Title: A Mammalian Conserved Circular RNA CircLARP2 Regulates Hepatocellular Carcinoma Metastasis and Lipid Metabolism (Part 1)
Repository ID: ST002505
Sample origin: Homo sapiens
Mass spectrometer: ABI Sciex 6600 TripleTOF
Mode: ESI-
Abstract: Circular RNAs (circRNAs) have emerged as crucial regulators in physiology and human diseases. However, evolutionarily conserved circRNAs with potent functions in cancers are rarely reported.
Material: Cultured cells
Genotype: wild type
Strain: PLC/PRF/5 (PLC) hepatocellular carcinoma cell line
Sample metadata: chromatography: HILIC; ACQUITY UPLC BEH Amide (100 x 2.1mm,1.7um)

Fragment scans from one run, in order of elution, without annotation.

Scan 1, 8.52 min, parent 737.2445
strong (>30%): 179.0564 221.0607 263.0630 323.0982 341.1058 342.1004 485.1326 503.1451 596.6867 597.2119

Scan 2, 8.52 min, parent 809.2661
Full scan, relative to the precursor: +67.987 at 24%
strong (>30%): 78.9615 96.9690 119.0385 179.0546 263.0721 323.0982 341.1161 467.1355 485.1512 737.2239

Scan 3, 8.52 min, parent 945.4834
strong (>30%): 945.4715
weak (<5%): 194.9436 242.0764 323.1108 809.3626

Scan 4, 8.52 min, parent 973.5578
strong (>30%): 973.5533
medium (5-30%): 945.4542
weak (<5%): 628.1607 790.0710 811.2305 945.5363

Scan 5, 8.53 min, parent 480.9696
strong (>30%): 444.9386 444.9623
medium (5-30%): 78.9566 78.9641 129.0317 143.0478 158.9269 304.0582 306.0731 383.0061

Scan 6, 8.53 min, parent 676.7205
strong (>30%): 179.0584 323.0985 341.1034 485.1546 596.1861 596.7009
medium (5-30%): 119.0325 221.0650 263.0678 383.1381

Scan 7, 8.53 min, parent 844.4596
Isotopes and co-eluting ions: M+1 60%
strong (>30%): 844.4580
medium (5-30%): 179.0509 380.0173 460.8313 540.0445 661.8533 677.3424 723.0851 800.4216 814.4641

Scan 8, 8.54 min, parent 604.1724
strong (>30%): 158.9216 380.0091 384.9913 402.9881
medium (5-30%): 282.0335 305.0194 318.8867 323.0227 359.9857 402.8245

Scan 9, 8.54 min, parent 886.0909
strong (>30%): 318.8692 336.8839 501.9391 519.9601 684.9960 685.0107 703.0154
medium (5-30%): 239.0168 323.0227 483.9205

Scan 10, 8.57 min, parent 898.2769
strong (>30%): 96.9703 280.0380
medium (5-30%): 78.9578 467.1444 703.0332 756.2182 756.7167 847.7513 848.2792
weak (<5%): 485.1479

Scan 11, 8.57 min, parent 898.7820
strong (>30%): 96.9689 280.0403
medium (5-30%): 168.0473 179.0620 341.1108 485.1386 703.0183 756.7129 848.2587
weak (<5%): 78.9565

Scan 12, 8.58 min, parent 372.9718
strong (>30%): 111.0089
medium (5-30%): 59.0094 59.0213 67.0219 73.8781 112.0447 155.0028 155.0133 198.9603 199.0039

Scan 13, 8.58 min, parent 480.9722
strong (>30%): 444.9469
medium (5-30%): 78.9603 143.0459 177.0371 179.0507 272.0841 288.0660 306.0826 332.9235 364.9745

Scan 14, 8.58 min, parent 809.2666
strong (>30%): 485.1479 647.2001 737.2503
medium (5-30%): 179.0564 221.0648 323.0956 341.1004 467.1353 665.2150 791.2402

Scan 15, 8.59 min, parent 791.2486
strong (>30%): 125.0203 179.0565 647.1969 791.2565
medium (5-30%): 242.0874 263.0813 323.1059 467.1508 485.1698 485.2070

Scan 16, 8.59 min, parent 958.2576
strong (>30%): 96.9745 216.9332
medium (5-30%): 194.9574 198.9208 341.1032 485.1420 647.1862 647.2219 827.2899 958.2647

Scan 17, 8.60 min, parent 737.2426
strong (>30%): 179.0527 263.0722 323.0958 341.1032 677.2141 677.7114
medium (5-30%): 161.0453 342.1161 467.1357 485.1482

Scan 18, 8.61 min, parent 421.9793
strong (>30%): 59.0159 78.9653 96.9704 149.0262 178.9605 200.9353 324.0182 324.0384
medium (5-30%): 78.9565 89.0248

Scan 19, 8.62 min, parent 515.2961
strong (>30%): 400.2759 515.2890
medium (5-30%): 114.0211 131.0457 166.1004 215.1507 382.2581 401.2745 497.2809
weak (<5%): 201.1406

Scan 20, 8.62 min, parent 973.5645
strong (>30%): 114.0151 382.2554 382.2719 400.2534 515.2826 515.3049 580.3453 790.0670 790.9124 901.2821

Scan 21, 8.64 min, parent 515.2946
strong (>30%): 400.2675 515.3018
medium (5-30%): 114.0227 131.0457 166.0968 215.1528 382.2554 497.2809
weak (<5%): 96.0111 201.1386

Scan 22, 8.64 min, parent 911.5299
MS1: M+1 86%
strong (>30%): 911.5239
medium (5-30%): 515.2891
weak (<5%): 382.2527 400.2675 728.6874 748.1104 764.4752 782.4903 782.5099 851.1877

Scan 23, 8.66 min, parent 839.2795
strong (>30%): 839.2877
medium (5-30%): 263.0789 323.1007 341.1057 412.9922 472.8380 485.1480 637.8721 758.7322 821.4277

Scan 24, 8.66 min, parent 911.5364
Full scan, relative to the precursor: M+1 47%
strong (>30%): 911.5239
weak (<5%): 146.0378 507.6813 668.1467 748.0796 748.1257 782.4627 782.4941 851.2614 908.6625

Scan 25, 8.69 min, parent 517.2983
strong (>30%): 517.3002
medium (5-30%): 96.9717 114.0211 131.0424 400.2814 401.2603 401.2800 402.2686 473.3023 482.2892

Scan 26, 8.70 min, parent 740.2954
strong (>30%): 740.2980
medium (5-30%): 155.0448 356.8595 401.1309 433.1116 435.1082 436.1200 539.9067 611.1407 706.2932

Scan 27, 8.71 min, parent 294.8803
strong (>30%): 111.0075
medium (5-30%): 67.0185 154.9958 199.0060
weak (<5%): 42.9991 85.0323 136.9908 138.9897 155.0203

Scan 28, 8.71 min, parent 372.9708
strong (>30%): 111.0075
medium (5-30%): 59.0181 154.9993 198.9564
weak (<5%): 67.0162 78.9565 85.0284 96.9690 155.0186 199.0040

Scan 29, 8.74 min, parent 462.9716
strong (>30%): 96.9677
medium (5-30%): 59.0138 78.9591 111.0105 280.0430 342.0149 444.9445
weak (<5%): 128.0329 145.0648 146.0480

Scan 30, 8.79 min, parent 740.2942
strong (>30%): 740.2944
medium (5-30%): 155.0466 706.3047
weak (<5%): 222.7436 356.8649 539.9199 557.9039 611.1340 680.9194 707.3058

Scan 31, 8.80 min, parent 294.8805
strong (>30%): 111.0090
medium (5-30%): 67.0208 154.9993
weak (<5%): 43.0010 85.0297 136.9875 138.9880 155.0168 199.0099

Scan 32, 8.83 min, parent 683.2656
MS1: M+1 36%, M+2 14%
strong (>30%): 261.1296 605.2816
medium (5-30%): 243.1183 412.2020 430.2132 683.2687
weak (<5%): 119.0340 150.0573 219.1118 343.1515

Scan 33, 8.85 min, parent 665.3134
strong (>30%): 261.1319
medium (5-30%): 96.9677 119.0371 150.0538 219.1097 243.1139 318.8666 332.8982 343.1514 605.2988

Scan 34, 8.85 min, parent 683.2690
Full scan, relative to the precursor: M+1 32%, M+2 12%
strong (>30%): 261.1319 605.2850
medium (5-30%): 150.0590 343.1540 412.2076 490.1689
weak (<5%): 119.0309 430.1985 606.2672 639.2893

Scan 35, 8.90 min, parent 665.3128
strong (>30%): 261.1316
medium (5-30%): 119.0324 318.8839 343.1537 605.2879
weak (<5%): 59.0137 114.0541 150.0571 243.1181 318.8689

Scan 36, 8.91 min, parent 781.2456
strong (>30%): 605.2919 683.2648
medium (5-30%): 96.9677 261.1318 265.1435 396.8315 396.8455 401.9788 490.1627 562.7471

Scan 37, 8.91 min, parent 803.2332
strong (>30%): 803.2306
medium (5-30%): 261.1250 261.1386 270.0185 381.0917 605.2953 683.2612 725.2403 725.2630 785.2289

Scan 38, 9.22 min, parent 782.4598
strong (>30%): 782.4558
medium (5-30%): 606.2916 684.2682 684.2830 685.2463 685.2758
weak (<5%): 448.0028 605.2714 606.2744 660.0148

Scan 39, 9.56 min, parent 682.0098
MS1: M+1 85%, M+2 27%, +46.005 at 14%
strong (>30%): 60.9915 493.9783 494.0001 555.9980
medium (5-30%): 59.0149 61.9897 261.1298 539.9991 557.9911 646.6794

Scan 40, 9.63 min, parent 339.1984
strong (>30%): 59.0128 78.9579 154.0616
medium (5-30%): 61.9875 96.9691 178.9232 183.0098 241.0110 257.9245 260.9232

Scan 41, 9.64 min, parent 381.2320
strong (>30%): 78.9604 381.2292
medium (5-30%): 59.0128 96.9622 242.8863 260.8892 280.9022 281.8922 298.9178 320.0950

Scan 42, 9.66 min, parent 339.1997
strong (>30%): 59.0127 61.9908 78.9591 178.9193 183.0135 276.8752 337.2088
medium (5-30%): 42.9964 111.0061 132.9799

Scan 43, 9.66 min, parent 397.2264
strong (>30%): 397.2318
medium (5-30%): 96.9621 339.1934
weak (<5%): 59.0170 134.0482 155.0449 254.8934 258.8435 258.8796 276.8541

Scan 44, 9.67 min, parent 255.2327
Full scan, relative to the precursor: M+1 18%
strong (>30%): 78.9604 80.9189 154.9435 218.8852
medium (5-30%): 42.0007 61.9853 78.9154 99.9233 131.0780 131.0877

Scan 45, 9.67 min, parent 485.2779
strong (>30%): 78.9591 302.8883 311.1657 324.8715 343.9928 353.1932 402.9403 406.7967 467.8470

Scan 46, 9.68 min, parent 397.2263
strong (>30%): 397.2292
medium (5-30%): 59.0117 78.9591 96.9580 96.9691 258.8866 260.9958 300.8595 360.8101 378.8651

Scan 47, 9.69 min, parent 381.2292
strong (>30%): 381.2291
medium (5-30%): 59.0117 78.9629 96.9566 280.8997 318.8869 362.8548
weak (<5%): 112.0419 173.9622 195.0812

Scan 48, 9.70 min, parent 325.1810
strong (>30%): 325.1806
medium (5-30%): 59.0095 61.9875 78.9591 96.9705 122.9832 180.9248 183.0136 262.8696 280.8762

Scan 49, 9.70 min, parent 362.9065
strong (>30%): 59.0138 78.9616 180.0583 220.9377 224.9091 243.0374 243.0549 280.8926 280.9350 325.1654

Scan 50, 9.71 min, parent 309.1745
strong (>30%): 180.9266 220.9230 221.8387 222.0773 222.2428 223.2494 226.9492 227.1228 228.9668 309.1759

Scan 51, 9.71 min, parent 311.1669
strong (>30%): 188.9422 274.8821 311.1705
medium (5-30%): 114.0542 183.0154 210.9465 232.9257

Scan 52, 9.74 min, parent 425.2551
strong (>30%): 425.2557
medium (5-30%): 61.9886 78.9579 96.9608 134.0467 143.0479 158.9164 272.0869 293.1711 312.9480

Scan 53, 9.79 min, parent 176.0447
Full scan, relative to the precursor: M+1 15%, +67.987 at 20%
strong (>30%): 78.9591 81.0441 131.0410 139.9307
medium (5-30%): 74.0219 107.0507 121.0291 132.0450

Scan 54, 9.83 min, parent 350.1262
strong (>30%): 188.9364 265.1550
medium (5-30%): 61.9941 96.9552 116.9294 177.8852 204.9168 206.9473 244.8985 258.9114

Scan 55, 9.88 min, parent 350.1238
strong (>30%): 96.9581 188.9442 265.1483
medium (5-30%): 59.0106 61.9919 78.9604 154.0546 244.9030 294.9107 314.8275

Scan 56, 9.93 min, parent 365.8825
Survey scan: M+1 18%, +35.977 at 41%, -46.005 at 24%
strong (>30%): 59.0137 61.9907 204.9065 265.1410 280.8970 282.0073
medium (5-30%): 43.0000 60.0164 78.9540 96.9551

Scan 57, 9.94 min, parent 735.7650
strong (>30%): 61.9875 92.9248 656.7193 673.6831 699.6627 699.6887 699.7408 699.7965 700.6964 700.7410

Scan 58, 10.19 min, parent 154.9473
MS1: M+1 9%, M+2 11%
strong (>30%): 59.0138
medium (5-30%): 76.9691
weak (<5%): 136.9400

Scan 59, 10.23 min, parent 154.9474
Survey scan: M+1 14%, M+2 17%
strong (>30%): 59.0138
medium (5-30%): 76.9727
weak (<5%): 136.9334

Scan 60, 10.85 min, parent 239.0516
strong (>30%): 116.9308 223.0289
medium (5-30%): 61.9897 74.9934 143.1082 149.0159 157.1234 176.8932 194.9064 207.0402
